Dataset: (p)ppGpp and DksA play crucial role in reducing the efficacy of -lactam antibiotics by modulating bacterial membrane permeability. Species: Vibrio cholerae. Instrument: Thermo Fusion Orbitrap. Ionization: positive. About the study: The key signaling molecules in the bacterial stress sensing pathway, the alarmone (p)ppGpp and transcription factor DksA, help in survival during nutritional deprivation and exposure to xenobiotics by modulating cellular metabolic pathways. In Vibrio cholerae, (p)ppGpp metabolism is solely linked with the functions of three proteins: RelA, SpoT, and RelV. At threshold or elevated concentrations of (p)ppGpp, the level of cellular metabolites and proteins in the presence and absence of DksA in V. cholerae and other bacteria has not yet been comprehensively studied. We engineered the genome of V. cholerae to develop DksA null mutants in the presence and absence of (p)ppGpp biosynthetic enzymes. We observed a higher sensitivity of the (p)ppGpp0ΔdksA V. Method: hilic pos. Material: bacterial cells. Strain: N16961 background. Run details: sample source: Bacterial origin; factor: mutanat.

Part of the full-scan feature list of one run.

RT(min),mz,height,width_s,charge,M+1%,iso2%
14.40,374.7438,4.6e3,46,-,-,-
14.40,252.8627,4.4e3,76,-,-,-
14.40,157.0859,4.2e3,30,-,-,-
14.43,221.1384,6.6e3,108,-,-,-
14.43,352.7618,6.1e3,147,-,-,-
14.46,94.9297,4.5e4,216,-,-,-
14.46,215.1257,4.3e3,30,-,-,-
14.49,350.8958,4.7e3,50,-,-,-
14.49,474.6030,4.6e3,43,-,-,-
14.52,376.9289,6.3e3,71,-,-,-
14.55,172.1526,7.2e3,32,-,-,-
14.58,263.2493,9.1e3,27,-,-,-
14.58,238.1802,4.7e3,74,-,-,-
14.58,87.0442,4.2e3,30,-,-,-
14.61,195.1227,7.9e3,9,-,-,-
14.64,284.7794,5.4e3,103,-,-,-
14.64,452.7183,5.2e3,60,-,-,-
14.64,392.6517,4.4e3,105,-,-,-
14.64,558.5852,4.4e3,25,-,-,-
14.70,276.2534,7.3e3,32,-,-,-
14.70,294.2914,5.1e3,32,-,-,-
14.70,270.8105,4.4e3,11,-,-,-
14.70,303.2894,4.2e3,34,-,-,-
14.73,195.1226,8.2e3,7,-,-,-
14.73,485.0733,6.5e3,50,-,-,-
14.73,151.1118,4.9e3,92,-,-,-
14.73,126.0550,4.7e3,14,-,-,-
14.73,298.2207,4.3e3,66,-,-,-
14.76,116.9860,4.5e3,32,-,-,-
14.76,227.1754,4.2e3,99,-,-,-
14.79,136.0216,2.3e4,366,-,-,-
14.79,283.2631,4.9e3,44,-,-,-
14.82,360.7171,5.7e3,67,-,-,-
14.82,546.6533,5.4e3,273,-,-,-
14.85,166.0518,6.0e3,190,-,-,-
14.85,355.0115,4.7e3,21,-,-,-
14.85,109.1013,4.2e3,85,-,-,-
14.88,392.6576,4.4e3,21,-,-,-
14.88,294.1782,4.3e3,21,-,-,-
14.91,274.8266,6.1e3,160,-,-,-
14.91,179.1278,4.3e3,44,-,-,-
14.94,310.8203,4.7e3,124,-,-,-
14.96,372.8300,4.3e3,28,-,-,-
14.99,237.1849,4.2e3,18,-,-,-
15.02,289.1413,4.3e3,18,-,-,-
15.05,195.1227,1.1e4,19,-,-,-
15.05,186.1489,4.7e3,14,-,-,-
15.08,610.6331,4.8e3,78,-,-,-
15.08,358.9801,4.8e3,9,-,-,-
15.11,175.1635,5.4e3,190,-,-,-
15.11,129.1023,4.8e3,96,-,-,-
15.14,122.0893,8.7e3,41,-,-,-
15.14,562.6275,5.3e3,76,-,-,-
15.17,466.1488,4.3e3,30,-,-,-
15.20,185.0921,4.2e3,25,-,-,-
15.23,288.7820,4.2e3,39,-,-,-
15.26,183.0615,1.4e4,390,-,-,-
15.26,276.8316,6.5e3,46,-,-,-
15.26,174.1125,4.7e3,39,-,-,-
15.29,264.2534,1.7e4,729,-,-,-
15.29,87.0442,5.1e3,64,-,-,-
15.29,310.2014,4.9e3,23,-,-,-
15.29,392.9066,4.3e3,43,-,-,-
15.32,283.2632,4.5e3,48,-,-,-
15.32,236.1129,4.2e3,37,-,-,-
15.35,538.1628,5.6e3,53,-,-,-
15.35,118.0686,5.3e3,103,-,-,-
15.35,95.0605,4.4e3,37,-,-,-
15.35,467.1404,4.2e3,14,-,-,-
15.38,392.6576,5.3e3,9,-,-,-
15.38,246.8405,4.2e3,58,-,-,-
15.41,180.9784,6.5e3,492,-,-,-
15.41,84.0445,4.7e3,58,-,-,-
15.41,390.7179,4.4e3,12,-,-,-
15.41,218.9433,4.3e3,18,-,-,-
15.44,294.7899,4.6e3,48,-,-,-
15.44,171.1016,4.5e3,18,-,-,-
15.44,170.1176,4.4e3,35,-,-,-
15.47,253.1799,4.8e3,110,-,-,-
15.47,286.7766,4.6e3,48,-,-,-
15.47,358.9801,4.5e3,64,-,-,-
15.50,204.2264,4.5e3,57,-,-,-
15.53,159.1128,9.7e3,460,-,-,-
15.53,160.0455,8.3e3,85,-,-,-
15.53,195.1227,8.1e3,14,-,-,-
15.53,466.1487,4.7e3,19,-,-,-
15.53,157.0860,4.5e3,50,-,-,-
15.53,266.8392,4.4e3,50,-,-,-
15.53,340.6855,4.3e3,58,-,-,-
15.56,127.0867,4.2e3,28,-,-,-
15.67,294.9294,2.2e4,513,-,-,-
15.67,374.6861,6.5e3,32,-,-,-
15.70,195.1227,8.6e3,14,-,-,-
15.70,402.6681,5.4e3,142,-,-,-
15.76,392.6577,5.5e3,67,-,-,-
15.76,510.6768,4.8e3,41,-,-,-
15.76,294.2914,4.3e3,32,-,-,-
15.79,98.9755,1.3e4,380,-,-,-
15.82,572.6770,5.2e3,11,-,-,-
15.82,169.0374,4.6e3,62,-,-,-
15.82,296.9276,4.5e3,83,-,-,-
15.85,394.3470,6.1e3,238,-,-,-
15.85,596.7034,5.2e3,32,-,-,-
15.88,262.9780,7.3e3,257,-,-,-
15.88,269.2476,6.3e3,60,-,-,-
15.88,128.0707,5.6e3,266,-,-,-
15.88,253.2163,4.2e3,18,-,-,-
15.91,184.0455,2.5e4,167,-,-,-
15.94,195.1227,8.9e3,9,-,-,-
15.94,406.7435,4.6e3,43,-,-,-
15.94,392.6517,4.2e3,16,-,-,-
15.97,153.0911,4.4e3,23,-,-,-
16.03,468.5818,5.4e3,204,-,-,-
16.06,278.9556,9.6e3,128,-,-,-
16.06,467.1408,4.6e3,11,-,-,-
16.12,195.1228,1.1e4,21,-,-,-
16.12,544.6560,5.3e3,43,-,-,-
16.12,284.8054,4.4e3,44,-,-,-
16.15,124.0394,3.2e4,394,-,-,-
16.15,142.0350,1.7e4,422,-,-,-
16.15,466.1488,5.1e3,21,-,-,-
16.15,124.0588,4.7e3,23,-,-,-
16.15,289.1412,4.3e3,145,-,-,-
16.18,243.2319,4.8e3,18,-,-,-
16.21,146.0812,6.9e3,199,-,-,-
16.21,508.6793,4.7e3,41,-,-,-
16.21,239.1490,4.6e3,67,-,-,-
16.23,164.1363,8.4e3,197,-,-,-
16.23,211.1693,5.0e3,106,-,-,-
16.26,202.0561,8.2e3,51,-,-,-
16.26,87.0442,5.4e3,87,-,-,-
16.26,570.6797,5.1e3,37,-,-,-
16.26,98.9190,4.9e3,44,-,-,-
16.26,610.6331,4.3e3,25,-,-,-
16.29,127.1118,4.7e3,28,-,-,-
16.32,420.3191,3.5e4,612,-,-,-
16.32,124.0244,9.1e3,236,-,-,-
16.32,141.0053,5.7e3,346,-,-,-
16.32,288.2534,4.3e3,44,-,-,-
16.32,169.0374,4.3e3,27,-,-,-
16.35,79.0214,2.5e4,204,-,-,-
16.38,118.0686,6.6e3,215,-,-,-
16.38,584.6092,4.9e3,32,-,-,-
16.38,248.2302,4.7e3,28,-,-,-
16.41,126.0550,4.8e3,94,-,-,-
16.41,294.2913,4.5e3,16,-,-,-
16.41,538.1626,4.3e3,57,-,-,-
16.41,428.3819,4.2e3,25,-,-,-
16.41,482.6555,4.2e3,112,-,-,-
16.44,485.0734,6.7e3,71,-,-,-
16.44,280.2759,4.9e3,30,-,-,-
16.44,372.8300,4.3e3,28,-,-,-
16.44,137.1074,4.2e3,101,-,-,-
16.47,129.1023,4.8e3,199,-,-,-
16.50,132.0656,7.2e3,41,-,-,-
16.53,378.6809,5.1e3,27,-,-,-
16.53,350.8960,4.2e3,62,-,-,-
16.56,368.8621,5.5e3,55,-,-,-
16.56,201.0720,4.4e3,23,-,-,-
16.59,183.1380,4.8e3,119,-,-,-
16.59,306.2720,4.6e3,87,-,-,-
16.62,266.8392,4.7e3,62,-,-,-
16.65,326.8515,6.0e3,213,-,-,-
16.65,158.0812,4.3e3,20,-,-,-
16.68,204.2264,4.4e3,30,-,-,-
16.71,195.1228,9.3e3,41,-,-,-
16.71,186.0431,5.6e3,223,-,-,-
16.71,168.1231,4.4e3,21,-,-,-
16.74,278.9519,1.8e4,364,-,-,-
16.74,217.1071,1.7e4,557,-,-,-
16.74,345.0871,5.3e3,412,-,-,-
16.74,292.8541,5.1e3,14,-,-,-
16.74,340.6855,4.3e3,32,-,-,-
16.80,276.2534,7.9e3,25,-,-,-
16.80,274.2459,5.3e3,82,-,-,-
16.83,175.1328,7.7e3,21,-,-,-
16.86,200.1839,4.7e3,90,-,-,-
16.88,263.2493,9.9e3,151,-,-,-
16.88,562.6275,5.2e3,73,-,-,-
16.88,212.8423,4.6e3,30,-,-,-
16.91,94.9297,4.3e4,32,-,-,-
16.91,183.1016,6.3e3,264,-,-,-
16.91,466.1486,6.3e3,35,-,-,-
16.91,334.7903,5.9e3,154,-,-,-
16.91,584.6092,4.4e3,60,-,-,-
16.94,111.0805,7.1e3,192,-,-,-
16.94,174.1125,4.6e3,103,-,-,-
16.94,253.2163,4.6e3,193,-,-,-
16.97,209.1536,5.2e3,78,-,-,-
16.97,362.7145,4.8e3,101,-,-,-
17.00,334.8647,5.8e3,90,-,-,-
17.00,270.8849,5.7e3,165,-,-,-
17.00,246.7897,4.6e3,108,-,-,-
17.03,611.1849,5.2e3,170,-,-,-
17.06,111.1169,1.6e4,273,-,-,-
17.06,116.0707,1.2e4,277,-,-,-
17.06,136.0758,7.4e3,16,-,-,-
17.06,332.8111,4.3e3,46,-,-,-
17.06,320.8401,4.2e3,30,-,-,-
17.09,421.3222,6.5e3,105,-,-,-
